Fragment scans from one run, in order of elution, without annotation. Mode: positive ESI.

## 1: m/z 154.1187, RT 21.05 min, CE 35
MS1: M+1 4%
58.982 24
71.017 169
86.054 51
91.939 42
94.039 99
96.028 97
97.027 133
110.012 999
111.083 103
113.051 541
114.066 40
124.121 25
124.930 40
126.053 205
127.938 49
135.988 455
139.168 86
140.888 24
141.944 27
145.094 89

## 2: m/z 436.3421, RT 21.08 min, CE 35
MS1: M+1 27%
149.011 24
278.871 23
390.364 126
391.066 999

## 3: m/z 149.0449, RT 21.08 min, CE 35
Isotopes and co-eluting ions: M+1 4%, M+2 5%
107.091 31
121.123 79
133.044 999

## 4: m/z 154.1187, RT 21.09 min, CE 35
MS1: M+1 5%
58.033 27
69.039 58
82.024 30
90.986 66
93.058 48
96.017 25
107.061 35
107.987 112
109.026 69
109.990 794
112.122 174
112.974 999
113.949 161
125.936 239
127.974 31
136.101 248
141.004 38
144.866 162

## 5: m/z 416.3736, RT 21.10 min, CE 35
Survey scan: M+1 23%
145.118 55
184.198 20
202.142 999
216.064 42
353.066 33
369.838 36
371.071 757
371.728 28
374.868 108
380.879 21
395.968 74
398.377 52
400.074 22

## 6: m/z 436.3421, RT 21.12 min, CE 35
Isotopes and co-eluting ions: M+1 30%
149.195 25
355.298 33
373.014 24
390.427 108
391.103 999

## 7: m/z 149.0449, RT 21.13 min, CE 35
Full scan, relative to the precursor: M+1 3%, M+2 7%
121.112 61
131.130 22
133.013 999

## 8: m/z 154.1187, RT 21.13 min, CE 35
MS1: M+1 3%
57.059 33
68.983 40
70.054 20
71.030 155
83.114 76
91.121 210
92.030 100
96.085 110
109.863 999
110.966 29
112.103 310
113.023 816
114.049 297
116.157 26
118.073 87
123.971 22
124.957 103
126.163 434
127.849 34
131.137 30
142.843 221
145.112 80

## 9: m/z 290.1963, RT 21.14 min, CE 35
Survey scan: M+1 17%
106.050 81
115.982 54
156.926 209
161.136 56
184.977 54
187.242 51
199.235 53
204.120 74
216.063 36
219.229 41
227.203 999
230.772 120
231.837 36
234.270 37
235.891 57
244.238 146
245.014 580
245.834 41
247.060 159
248.900 814
249.885 41
252.876 41
257.939 108
266.843 135
272.097 485
273.268 324
275.094 100
281.282 152

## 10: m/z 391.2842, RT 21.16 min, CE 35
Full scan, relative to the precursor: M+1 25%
149.075 999
150.037 42
167.077 256
259.199 22
259.863 45
278.935 367
279.875 24
345.025 30
347.023 39
349.897 32
371.830 38
373.215 23

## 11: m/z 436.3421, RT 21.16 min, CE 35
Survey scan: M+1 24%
278.920 23
390.969 999

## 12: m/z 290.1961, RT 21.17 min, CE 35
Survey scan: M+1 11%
121.016 32
168.195 21
172.209 46
185.096 34
193.127 21
198.119 35
216.222 69
227.140 999
232.158 44
244.180 53
245.145 289
246.080 59
246.977 22
248.917 263
254.297 89
255.206 73
258.149 44
266.954 42
272.082 300
273.141 236
285.058 72

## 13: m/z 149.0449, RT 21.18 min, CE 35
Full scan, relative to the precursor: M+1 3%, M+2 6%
121.021 41
132.971 999

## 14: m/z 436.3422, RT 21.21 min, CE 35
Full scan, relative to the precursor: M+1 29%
354.843 22
391.038 999

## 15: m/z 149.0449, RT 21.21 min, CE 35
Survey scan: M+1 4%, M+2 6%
107.102 26
121.043 45
133.021 999

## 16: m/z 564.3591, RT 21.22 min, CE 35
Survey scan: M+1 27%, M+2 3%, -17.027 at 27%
546.742 119
547.380 999

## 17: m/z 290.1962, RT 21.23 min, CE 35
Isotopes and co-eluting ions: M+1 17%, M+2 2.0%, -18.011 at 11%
114.960 65
169.195 165
171.921 261
176.908 39
181.003 48
209.190 74
212.202 28
227.115 999
229.098 20
232.014 35
234.134 59
243.118 37
243.951 287
245.074 233
246.924 84
248.999 919
262.121 26
266.985 27
272.199 343
273.041 234
275.121 230
276.192 101
279.130 87

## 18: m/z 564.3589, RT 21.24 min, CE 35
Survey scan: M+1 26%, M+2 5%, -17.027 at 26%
309.205 20
503.294 25
517.503 30
547.250 999
548.236 207

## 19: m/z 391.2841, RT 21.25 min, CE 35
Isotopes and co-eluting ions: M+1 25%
149.070 999
167.068 266
259.975 102
278.883 303
346.174 22
349.907 32

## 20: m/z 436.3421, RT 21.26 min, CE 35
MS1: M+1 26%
354.991 24
373.183 21
390.417 96
391.025 999
394.703 21
421.116 25

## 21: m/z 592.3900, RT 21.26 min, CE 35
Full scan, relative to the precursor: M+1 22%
264.872 25
309.184 44
353.083 26
397.236 31
415.159 21
459.303 49
503.153 44
529.221 26
547.313 999

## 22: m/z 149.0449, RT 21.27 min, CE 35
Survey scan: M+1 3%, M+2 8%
93.031 24
107.108 43
121.087 59
131.096 33
132.999 999

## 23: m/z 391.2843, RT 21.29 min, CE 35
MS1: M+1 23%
149.016 999
150.125 35
167.099 239
259.911 38
278.941 398
279.969 24
327.308 24
329.128 21
344.844 34
345.977 24
347.023 30
350.009 24
372.109 26
374.069 32

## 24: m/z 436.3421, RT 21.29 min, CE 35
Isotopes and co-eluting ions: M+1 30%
390.952 999

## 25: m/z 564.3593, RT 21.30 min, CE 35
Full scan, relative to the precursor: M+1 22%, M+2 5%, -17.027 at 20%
353.002 38
503.411 27
547.219 999

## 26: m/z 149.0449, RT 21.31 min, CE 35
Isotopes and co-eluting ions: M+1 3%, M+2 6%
121.077 67
131.060 23
133.000 999

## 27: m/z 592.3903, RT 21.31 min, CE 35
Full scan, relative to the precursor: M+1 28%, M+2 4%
177.132 26
263.939 34
265.045 41
309.182 20
327.375 32
353.071 42
397.355 50
459.255 29
484.889 26
503.454 37
528.984 26
546.598 123
547.280 999
576.902 23

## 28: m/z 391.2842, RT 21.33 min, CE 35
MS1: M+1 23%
149.021 999
149.997 36
167.091 189
259.824 52
278.916 373
280.038 26
326.914 27
328.813 20
345.036 29
346.101 26
347.083 53
349.831 33
372.862 34

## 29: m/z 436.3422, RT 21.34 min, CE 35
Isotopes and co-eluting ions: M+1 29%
391.207 999

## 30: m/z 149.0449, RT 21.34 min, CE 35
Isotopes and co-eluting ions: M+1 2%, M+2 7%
107.139 20
121.112 43
131.049 38
133.001 999

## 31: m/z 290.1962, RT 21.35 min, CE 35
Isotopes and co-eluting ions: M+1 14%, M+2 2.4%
111.147 25
133.067 34
148.909 21
157.103 22
167.066 32
169.096 43
171.191 153
184.943 27
209.158 28
227.040 999
231.158 110
235.136 45
243.768 138
245.104 464
247.862 21
249.030 356
253.067 24
272.067 226
273.078 155
273.959 104
276.807 29
281.221 47

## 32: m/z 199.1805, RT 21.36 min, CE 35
72.049 22
100.030 244
153.045 23
155.116 32
158.002 999
163.124 28
171.008 22
181.151 201

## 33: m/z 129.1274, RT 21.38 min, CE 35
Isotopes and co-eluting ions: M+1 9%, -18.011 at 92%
57.074 39
74.006 229
83.015 24
85.978 69
89.011 23
109.056 32
110.038 75
111.070 999
112.130 51
118.939 30

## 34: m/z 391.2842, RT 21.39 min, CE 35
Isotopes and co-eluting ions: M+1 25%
149.032 999
167.027 199
259.971 104
260.736 120
278.867 365
346.087 24
349.987 35
355.059 31
372.898 31

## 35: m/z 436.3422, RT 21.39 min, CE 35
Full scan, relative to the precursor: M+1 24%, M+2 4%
373.128 40
390.978 999
418.016 26

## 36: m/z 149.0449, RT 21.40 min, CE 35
133.029 999

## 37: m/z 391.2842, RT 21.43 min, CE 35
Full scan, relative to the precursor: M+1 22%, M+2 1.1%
149.074 999
167.028 188
260.094 57
260.752 82
278.925 401
349.744 25

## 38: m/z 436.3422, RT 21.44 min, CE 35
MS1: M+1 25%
149.132 27
355.282 22
373.192 30
390.254 70
390.995 999
417.942 27

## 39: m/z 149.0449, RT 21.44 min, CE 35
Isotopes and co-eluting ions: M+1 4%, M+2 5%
107.137 32
121.017 42
132.988 999

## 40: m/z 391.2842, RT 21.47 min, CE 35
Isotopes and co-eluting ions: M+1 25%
149.038 999
167.116 213
260.016 64
260.747 110
279.158 250
349.953 45
372.991 22

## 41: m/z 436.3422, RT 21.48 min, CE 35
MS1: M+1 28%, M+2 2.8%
278.889 21
390.916 999

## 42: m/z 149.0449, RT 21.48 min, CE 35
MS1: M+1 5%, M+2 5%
121.139 45
131.068 33
133.019 999

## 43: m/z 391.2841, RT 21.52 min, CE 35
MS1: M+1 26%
149.077 999
167.078 269
261.063 25
279.010 342
373.039 28

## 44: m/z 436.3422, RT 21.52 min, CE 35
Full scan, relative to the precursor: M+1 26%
149.064 37
355.196 32
390.480 316
391.089 999
418.120 39

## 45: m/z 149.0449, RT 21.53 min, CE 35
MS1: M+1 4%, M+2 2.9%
121.112 34
131.095 24
133.033 999

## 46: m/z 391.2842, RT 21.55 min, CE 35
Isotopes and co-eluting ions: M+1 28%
149.073 999
150.120 39
166.926 212
260.103 114
260.831 74
278.885 396
279.970 41
309.170 21
326.980 31
344.932 32
347.313 28
350.032 25

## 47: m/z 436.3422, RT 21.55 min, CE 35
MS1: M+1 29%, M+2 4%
373.097 23
390.971 999

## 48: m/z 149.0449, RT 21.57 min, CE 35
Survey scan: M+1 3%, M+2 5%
107.103 29
121.073 35
133.031 999

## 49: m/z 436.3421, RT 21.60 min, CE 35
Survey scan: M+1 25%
279.155 30
391.168 999
401.003 24

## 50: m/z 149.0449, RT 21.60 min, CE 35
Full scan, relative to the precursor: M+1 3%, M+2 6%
106.984 27
121.144 49
133.034 999

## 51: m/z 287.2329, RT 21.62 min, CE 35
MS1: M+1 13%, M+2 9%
86.089 281
130.086 150
132.115 542
151.166 62
175.154 81
177.131 69
189.077 95
200.013 679
209.973 61
213.174 74
223.999 81
227.154 177
228.165 68
231.187 108
241.137 343
242.023 127
243.045 110
245.164 218
246.051 295
246.981 231
247.752 63
251.253 91
263.887 136
269.184 999
270.055 176
271.137 299
273.052 108
277.955 82

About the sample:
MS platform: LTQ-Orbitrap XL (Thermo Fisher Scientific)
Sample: a blank or control run
Title: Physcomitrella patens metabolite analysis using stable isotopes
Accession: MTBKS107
